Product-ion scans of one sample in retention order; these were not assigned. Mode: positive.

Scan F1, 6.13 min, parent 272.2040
272.201 999
270.187 333
226.176 49
198.117 47
186.096 65
185.084 174
184.077 336
175.058 132
173.079 50
172.080 134
160.073 62
159.066 119
150.874 52
149.016 49

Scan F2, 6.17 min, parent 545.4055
545.399 999
540.049 81
507.321 59
464.190 70
407.712 51
356.338 54
311.194 64
308.166 75
287.197 51
286.182 75
279.227 75
265.106 64
229.100 75
215.147 78
188.074 107
185.157 67
151.140 81
111.080 91

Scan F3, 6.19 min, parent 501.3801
499.269 271
498.289 999
385.462 542
272.179 314
261.136 314
259.070 542
225.066 300
89.059 428

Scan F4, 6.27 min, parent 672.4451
669.460 481
595.404 518
565.265 648
556.450 500
555.413 389
523.279 426
463.270 463
443.268 444
381.256 481
333.190 999
326.270 500
301.057 389
230.114 426
177.111 648
171.131 481
144.078 758
141.177 463
97.100 537

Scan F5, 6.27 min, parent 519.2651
517.405 108
516.318 135
481.472 151
364.184 113
363.170 999
330.104 103
307.103 248
261.146 140
251.139 259
251.046 275

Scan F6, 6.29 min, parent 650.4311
515.349 585
463.242 731
455.333 682
379.292 560
379.143 585
377.204 536
373.246 731
369.304 585
343.154 585
300.228 731
299.168 682
261.125 731
259.182 804
243.133 609
177.111 755
144.080 706
133.087 999
85.104 706

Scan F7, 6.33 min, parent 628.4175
628.409 999
607.395 48
607.033 54
597.959 48
551.305 39
427.272 42
397.277 31
313.063 30
309.196 59
287.154 39
221.134 31
219.176 31
188.109 38
177.107 83
175.064 30
167.144 35
133.080 34
89.059 31

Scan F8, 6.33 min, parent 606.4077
606.399 999
603.849 57
485.369 57
463.243 52
458.167 57
412.294 54
378.201 65
377.223 59
360.139 57
307.014 52
284.170 71
283.178 55
245.115 75
208.054 54
177.120 67
117.092 80
89.059 69
80.054 90

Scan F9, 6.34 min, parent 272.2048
270.191 446
235.140 95
226.167 111
189.090 76
188.065 76
186.092 120
185.080 338
184.075 405
183.073 95
182.108 79
173.076 79
172.076 620
168.075 288
167.862 95
160.063 123
159.067 999
158.058 149
146.064 111

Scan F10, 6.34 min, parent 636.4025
583.241 42
582.246 310
581.241 999
526.177 71
525.179 344
469.113 73
394.087 51
393.086 257
355.035 43
338.029 131
337.024 679
295.109 65
239.050 59
181.026 62
175.014 50
147.116 97
141.064 49

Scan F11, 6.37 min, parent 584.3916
582.316 571
581.236 571
529.364 448
419.221 612
397.316 428
394.247 510
393.096 714
377.219 387
349.192 550
333.181 938
332.727 999
280.208 469
102.061 652
89.059 652

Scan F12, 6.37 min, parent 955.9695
639.307 45
638.307 284
637.308 999
582.242 196
581.244 795
527.177 45
526.190 48
525.179 238
393.088 188
337.016 81

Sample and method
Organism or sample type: Pseudomonas aeruginosa
Instrument: microTOF LC
Extract: ethyl acetate/methanol
Strain: PA14
Genotype: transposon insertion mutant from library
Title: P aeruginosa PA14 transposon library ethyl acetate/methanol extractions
